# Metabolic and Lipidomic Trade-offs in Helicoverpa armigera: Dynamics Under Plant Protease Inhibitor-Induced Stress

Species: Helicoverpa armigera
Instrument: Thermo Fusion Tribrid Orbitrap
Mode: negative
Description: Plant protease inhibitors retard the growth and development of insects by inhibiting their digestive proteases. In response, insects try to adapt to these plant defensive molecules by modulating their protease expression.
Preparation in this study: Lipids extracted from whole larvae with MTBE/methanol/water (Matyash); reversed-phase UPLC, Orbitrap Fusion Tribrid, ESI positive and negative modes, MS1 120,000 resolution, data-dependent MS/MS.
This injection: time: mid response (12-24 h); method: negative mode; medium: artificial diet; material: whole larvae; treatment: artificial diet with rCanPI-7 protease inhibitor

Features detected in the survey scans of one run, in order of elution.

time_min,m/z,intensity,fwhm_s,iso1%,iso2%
6.91,523.0895,1.1e4,138,-,-
6.91,323.2205,1.1e4,11,-,-
6.91,435.1152,1.1e4,11,-,-
6.94,525.3802,4.8e4,18,33,-
6.94,381.1616,2.8e4,16,-,-
6.94,423.1459,2.4e4,11,-,-
6.94,691.4800,2.2e4,20,41,-
6.94,657.4227,1.2e4,12,-,-
6.94,429.1511,1.2e4,37,-,-
6.94,613.3891,1.1e4,16,-,-
6.94,768.4830,1.0e4,50,-,-
6.94,388.1180,9.7e3,43,-,-
6.94,595.1709,9.2e3,11,-,-
6.97,599.3959,7.0e4,14,42,-
6.97,371.1533,5.7e4,16,17,-
6.97,353.2700,4.5e4,20,29,-
6.97,709.4906,3.0e4,27,47,-
6.97,763.5374,1.9e4,11,55,-
6.97,384.1612,1.8e4,16,-,-
6.97,420.2507,1.1e4,288,-,-
6.97,708.4727,1.1e4,12,-,-
7.00,943.4725,4.4e4,50,-,-
7.00,769.5011,1.8e4,20,-,-
7.00,265.9508,1.2e4,69,-,-
7.00,257.0520,1.2e4,30,-,-
7.00,837.4868,9.9e3,20,74,-
7.00,731.1456,9.9e3,12,-,-
7.00,528.3410,9.5e3,25,-,-
7.00,447.3332,9.2e3,12,-,-
7.00,905.4740,9.2e3,14,-,-
7.03,508.3412,3.9e4,20,22,-
7.03,1079.4473,1.3e4,32,58,-
7.03,668.3924,1.1e4,11,-,-
7.06,371.9011,1.6e4,174,-,-
7.09,636.4072,4.6e4,9,42,-
7.09,875.5320,2.4e4,13,73,-
7.09,481.3326,2.2e4,20,-,-
7.09,533.2350,2.1e4,14,-,-
7.09,456.2187,1.5e4,7,-,-
7.11,527.3377,2.3e4,29,-,-
7.11,1011.4601,2.2e4,46,59,-
7.11,873.5163,2.0e4,18,55,-
7.11,859.5362,1.6e4,9,-,-
7.11,620.4120,1.5e4,9,-,-
7.11,383.3168,1.4e4,13,-,-
7.11,928.5540,1.4e4,20,51,-
7.11,905.5429,1.3e4,9,-,-
7.11,318.9474,1.1e4,39,-,-
7.14,860.5667,8.5e4,30,57,-
7.14,400.1481,6.5e4,9,-,-
7.14,563.5051,5.2e4,9,37,-
7.14,309.1708,5.1e4,65,-,-
7.14,397.1689,4.9e4,21,19,-
7.14,459.1288,4.6e4,13,25,38
7.14,265.1481,4.5e4,20,-,-
7.14,473.2829,3.6e4,48,-,-
7.14,349.2362,3.6e4,20,27,-
7.14,468.1824,3.2e4,13,31,-
7.14,453.1302,2.9e4,14,-,-
7.14,536.3727,2.9e4,11,30,-
7.14,325.1844,2.5e4,20,-,-
7.14,458.1300,2.2e4,13,-,-
7.14,311.1689,2.1e4,34,-,-
7.14,449.1617,2.1e4,13,-,-
7.14,402.1452,2.1e4,7,-,-
7.14,649.4806,1.9e4,16,40,-
7.14,308.7461,1.6e4,16,-,-
7.14,410.1770,1.6e4,11,-,-
7.14,485.2108,1.5e4,18,-,-
7.14,553.1986,1.3e4,29,-,-
7.14,328.1686,1.2e4,25,-,-
7.14,945.5740,1.2e4,11,-,-
7.14,474.3230,1.2e4,13,-,-
7.14,306.7459,1.1e4,9,-,-
7.14,231.9318,1.0e4,13,-,-
7.14,312.7433,9.9e3,9,-,-
7.14,651.3758,9.4e3,21,-,-
7.14,1006.6464,9.1e3,20,-,-
7.17,327.2542,7.3e4,20,20,-
7.17,646.4278,5.6e4,9,45,-
7.17,609.4743,4.7e4,18,37,-
7.17,772.5155,3.7e4,71,40,-
7.17,377.2731,3.4e4,37,-,-
7.17,379.1796,3.1e4,13,-,-
7.17,457.1276,3.0e4,13,-,-
7.17,456.1294,2.8e4,13,-,-
7.17,695.5227,2.8e4,29,51,-
7.17,505.3361,2.7e4,30,24,-
7.17,236.1055,2.6e4,52,-,-
7.17,299.9192,2.4e4,13,-,-
7.17,594.4829,2.3e4,18,-,-
7.17,329.1527,2.1e4,14,-,-
7.17,944.4759,2.1e4,39,36,-
7.17,328.8612,1.9e4,48,-,-
7.17,455.1287,1.7e4,13,-,-
7.17,310.7467,1.6e4,14,-,-
7.17,627.4247,1.6e4,32,-,-
7.17,621.1862,1.2e4,23,-,-
7.17,619.4586,1.1e4,48,-,-
7.17,461.3641,1.1e4,44,-,-
